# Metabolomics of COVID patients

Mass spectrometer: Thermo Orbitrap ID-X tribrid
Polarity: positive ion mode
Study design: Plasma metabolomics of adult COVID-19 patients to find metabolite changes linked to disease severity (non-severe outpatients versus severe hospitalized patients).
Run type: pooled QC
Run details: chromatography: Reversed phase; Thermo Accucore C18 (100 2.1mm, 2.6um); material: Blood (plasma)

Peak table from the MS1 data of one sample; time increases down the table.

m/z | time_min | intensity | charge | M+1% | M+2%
254.139 | 4.56 | 1.4e6 | 1 | 17 | -
150.128 | 4.57 | 1.2e6 | 1 | 11 | -
126.095 | 4.57 | 3.1e5 | - | - | -
119.082 | 4.58 | 4.3e5 | - | - | -
217.082 | 4.59 | 1.4e6 | - | - | -
250.111 | 4.59 | 2.5e5 | - | - | -
113.060 | 4.60 | 2.4e5 | - | - | -
74.060 | 4.60 | 1.6e5 | - | - | -
132.044 | 4.61 | 9.8e5 | 1 | 13 | -
234.007 | 4.61 | 1.8e5 | - | - | -
235.104 | 4.61 | 1.7e5 | - | - | -
261.145 | 4.62 | 1.1e6 | 1 | 14 | -
237.099 | 4.62 | 1.9e5 | - | - | -
235.085 | 4.63 | 7.4e5 | - | - | -
241.070 | 4.63 | 2.1e5 | - | - | -
134.045 | 4.65 | 4.2e5 | - | - | -
88.040 | 4.65 | 3.6e5 | - | - | -
166.026 | 4.65 | 1.6e6 | - | - | -
294.096 | 4.65 | 7.6e5 | - | - | -
293.120 | 4.65 | 1.6e5 | - | - | -
100.076 | 4.66 | 1.7e6 | - | - | -
159.076 | 4.66 | 1.0e6 | - | - | -
316.176 | 4.66 | 6.1e5 | - | - | -
238.107 | 4.66 | 2.8e5 | - | - | -
123.044 | 4.67 | 1.8e5 | - | - | -
356.010 | 4.67 | 1.6e5 | - | - | -
426.212 | 4.68 | 9.7e5 | 1 | 33 | -
384.115 | 4.68 | 4.6e5 | - | - | -
179.091 | 4.68 | 1.6e5 | - | - | -
293.088 | 4.69 | 1.6e6 | - | - | -
256.176 | 4.69 | 5.8e5 | - | - | -
284.207 | 4.69 | 2.8e5 | - | - | -
129.055 | 4.69 | 1.8e5 | - | - | -
252.073 | 4.69 | 1.8e5 | - | - | -
277.105 | 4.70 | 4.7e5 | - | - | -
323.101 | 4.70 | 2.7e5 | - | - | -
273.028 | 4.70 | 1.8e5 | - | - | -
294.096 | 4.71 | 7.8e5 | - | - | -
211.058 | 4.71 | 4.0e5 | - | - | -
111.044 | 4.71 | 1.8e5 | - | - | -
223.005 | 4.71 | 1.8e5 | - | - | -
160.060 | 4.72 | 1.9e6 | - | - | -
235.085 | 4.72 | 6.4e5 | - | - | -
181.061 | 4.73 | 7.4e5 | - | - | -
270.155 | 4.73 | 7.1e5 | - | - | -
298.186 | 4.73 | 3.0e5 | - | - | -
291.075 | 4.73 | 2.7e5 | - | - | -
293.076 | 4.73 | 2.0e5 | - | - | -
235.117 | 4.73 | 1.9e5 | - | - | -
114.088 | 4.73 | 1.7e5 | - | - | -
291.084 | 4.74 | 3.7e5 | - | - | -
245.100 | 4.74 | 2.2e5 | - | - | -
293.108 | 4.75 | 1.3e6 | - | - | -
370.024 | 4.75 | 1.9e5 | - | - | -
198.044 | 4.75 | 1.6e5 | - | - | -
132.044 | 4.76 | 1.9e6 | - | - | -
136.073 | 4.76 | 9.4e5 | - | - | -
298.097 | 4.76 | 3.3e5 | - | - | -
287.124 | 4.76 | 2.9e5 | - | - | -
227.175 | 4.76 | 2.3e5 | - | - | -
214.063 | 4.76 | 1.9e5 | - | - | -
244.663 | 4.77 | 8.9e5 | 2 | 28 | -
293.083 | 4.77 | 3.2e5 | - | - | -
201.087 | 4.77 | 2.5e5 | - | - | -
342.155 | 4.78 | 4.3e5 | - | - | -
412.197 | 4.78 | 1.9e5 | - | - | -
262.119 | 4.78 | 1.6e5 | - | - | -
100.076 | 4.79 | 1.4e6 | - | - | -
294.096 | 4.79 | 8.5e5 | - | - | -
267.018 | 4.79 | 3.9e5 | - | - | -
234.007 | 4.79 | 3.8e5 | - | - | -
173.092 | 4.79 | 3.6e5 | - | - | -
414.053 | 4.79 | 3.4e5 | - | - | -
235.086 | 4.81 | 6.0e5 | - | - | -
79.021 | 4.81 | 4.3e5 | - | - | -
293.191 | 4.81 | 1.6e5 | - | - | -
426.212 | 4.82 | 9.3e5 | - | - | -
158.118 | 4.82 | 2.0e5 | - | - | -
148.039 | 4.82 | 1.6e5 | - | - | -
102.092 | 4.83 | 3.4e5 | - | - | -
281.113 | 4.83 | 3.3e5 | - | - | -
190.071 | 4.83 | 2.5e5 | - | - | -
102.055 | 4.84 | 1.9e6 | - | - | -
218.081 | 4.84 | 7.9e5 | 1 | 16 | -
131.086 | 4.84 | 2.7e5 | - | - | -
228.069 | 4.84 | 2.4e5 | - | - | -
231.120 | 4.85 | 2.2e5 | - | - | -
197.067 | 4.86 | 2.8e5 | - | - | -
235.104 | 4.86 | 2.7e5 | - | - | -
235.107 | 4.86 | 1.6e5 | - | - | -
580.095 | 4.87 | 2.2e5 | - | - | -
248.141 | 4.89 | 1.7e5 | - | - | -
301.140 | 4.90 | 4.2e5 | - | - | -
254.175 | 4.90 | 1.9e5 | - | - | -
100.076 | 4.91 | 1.2e6 | - | - | -
289.090 | 4.91 | 1.2e6 | 1 | 10 | -
284.134 | 4.91 | 2.2e5 | - | - | -
175.031 | 4.92 | 1.1e6 | - | - | -
434.217 | 4.92 | 9.7e5 | 1 | 24 | -
467.177 | 4.92 | 2.1e5 | - | - | -
151.039 | 4.92 | 2.0e5 | - | - | -
173.536 | 4.92 | 1.9e5 | - | - | -
430.164 | 4.92 | 1.6e5 | - | - | -
84.961 | 4.93 | 1.7e5 | - | - | -
293.108 | 4.95 | 1.3e6 | - | - | -
294.096 | 4.95 | 8.7e5 | - | - | -
166.026 | 4.95 | 1.8e6 | - | - | -
279.686 | 4.96 | 2.8e5 | 2 | 52 | -
564.186 | 4.96 | 2.0e5 | - | - | -
250.180 | 4.96 | 1.8e5 | - | - | -
174.128 | 4.96 | 1.6e5 | - | - | -
420.202 | 4.97 | 1.8e5 | - | - | -
182.069 | 4.97 | 1.7e5 | - | - | -
316.176 | 4.98 | 6.5e5 | 1 | 13 | -
266.139 | 4.98 | 6.0e5 | - | - | -
271.181 | 4.98 | 2.0e5 | - | - | -
158.096 | 4.99 | 2.9e5 | - | - | -
198.058 | 5.00 | 2.4e5 | - | - | -
102.055 | 5.02 | 1.8e6 | - | - | -
73.274 | 5.02 | 5.0e5 | - | - | -
428.474 | 5.02 | 2.3e5 | - | - | -
294.096 | 5.03 | 9.4e5 | - | - | -
233.113 | 5.03 | 5.8e5 | - | - | -
432.047 | 5.03 | 1.8e5 | - | - | -
235.085 | 5.04 | 7.4e5 | - | - | -
332.048 | 5.05 | 2.2e5 | - | - | -
115.076 | 5.06 | 1.9e5 | - | - | -
192.105 | 5.07 | 1.3e6 | 1 | 10 | -
175.079 | 5.07 | 1.2e6 | 1 | 10 | -
330.166 | 5.07 | 2.4e5 | - | - | -
146.060 | 5.07 | 1.9e5 | - | - | -
293.089 | 5.09 | 1.5e6 | - | - | -
235.085 | 5.09 | 7.0e5 | - | - | -
522.089 | 5.09 | 3.4e5 | - | - | -
293.116 | 5.09 | 2.1e5 | - | - | -
638.100 | 5.09 | 1.6e5 | - | - | -
247.092 | 5.10 | 1.1e6 | - | - | -
231.120 | 5.10 | 3.9e5 | - | - | -
222.068 | 5.10 | 1.7e5 | - | - | -
484.274 | 5.11 | 3.3e5 | - | - | -
119.086 | 5.12 | 4.2e5 | - | - | -
209.138 | 5.13 | 2.9e5 | - | - | -
166.050 | 5.13 | 2.4e5 | - | - | -
102.055 | 5.14 | 1.8e6 | 1 | 6 | -
258.170 | 5.14 | 4.9e5 | - | - | -
173.092 | 5.14 | 4.7e5 | - | - | -
100.076 | 5.15 | 9.8e5 | - | - | -
300.101 | 5.15 | 4.9e5 | - | - | -
245.099 | 5.15 | 3.4e5 | - | - | -
281.113 | 5.15 | 2.4e5 | - | - | -
145.097 | 5.15 | 1.6e5 | - | - | -
483.939 | 5.16 | 3.5e5 | - | - | -
235.103 | 5.16 | 2.4e5 | - | - | -
331.045 | 5.17 | 1.8e6 | - | - | -
144.081 | 5.18 | 4.1e5 | - | - | -
296.214 | 5.18 | 2.9e5 | - | - | -
293.108 | 5.19 | 1.3e6 | - | - | -
294.096 | 5.19 | 9.1e5 | - | - | -
166.026 | 5.20 | 1.8e6 | - | - | -
73.275 | 5.20 | 3.6e5 | - | - | -
287.161 | 5.20 | 2.8e5 | 2 | 46 | -
217.082 | 5.20 | 1.6e6 | - | - | -
159.076 | 5.20 | 1.1e6 | - | - | -
100.076 | 5.22 | 9.4e5 | - | - | -
326.151 | 5.22 | 4.3e5 | - | - | -
293.089 | 5.23 | 1.4e6 | 1 | 6 | -
208.072 | 5.23 | 3.4e5 | - | - | -
316.083 | 5.26 | 2.8e5 | - | - | -
214.155 | 5.26 | 2.0e5 | - | - | -
292.142 | 5.26 | 1.8e5 | - | - | -
294.096 | 5.29 | 8.4e5 | - | - | -
236.023 | 5.29 | 1.7e5 | - | - | -
95.049 | 5.30 | 5.7e5 | - | - | -
218.012 | 5.30 | 3.4e5 | - | - | -
293.117 | 5.30 | 2.4e5 | - | - | -
162.055 | 5.30 | 1.8e5 | - | - | -
188.070 | 5.30 | 1.6e5 | - | - | -
202.047 | 5.31 | 1.8e6 | 1 | 11 | -
191.103 | 5.31 | 1.3e6 | - | - | -
264.018 | 5.31 | 7.1e5 | - | - | -
94.042 | 5.31 | 5.3e5 | - | - | -
387.201 | 5.31 | 3.2e5 | - | - | -
109.065 | 5.31 | 2.7e5 | - | - | -
250.039 | 5.31 | 2.7e5 | - | - | -
91.054 | 5.31 | 2.1e5 | - | - | -
150.128 | 5.31 | 1.7e5 | - | - | -
102.055 | 5.32 | 1.8e6 | - | - | -
293.079 | 5.32 | 2.7e5 | - | - | -
77.039 | 5.32 | 2.2e5 | - | - | -
294.096 | 5.33 | 9.2e5 | - | - | -
444.186 | 5.33 | 3.5e5 | - | - | -
500.267 | 5.34 | 1.6e5 | 3 | 86 | -
245.186 | 5.35 | 3.9e5 | - | - | -
174.055 | 5.36 | 1.8e5 | - | - | -
321.131 | 5.37 | 3.8e5 | - | - | -
161.064 | 5.37 | 2.1e5 | - | - | -
294.096 | 5.38 | 9.0e5 | - | - | -
328.233 | 5.38 | 3.3e5 | - | - | -
258.170 | 5.40 | 3.3e5 | - | - | -
416.112 | 5.40 | 1.7e5 | - | - | -
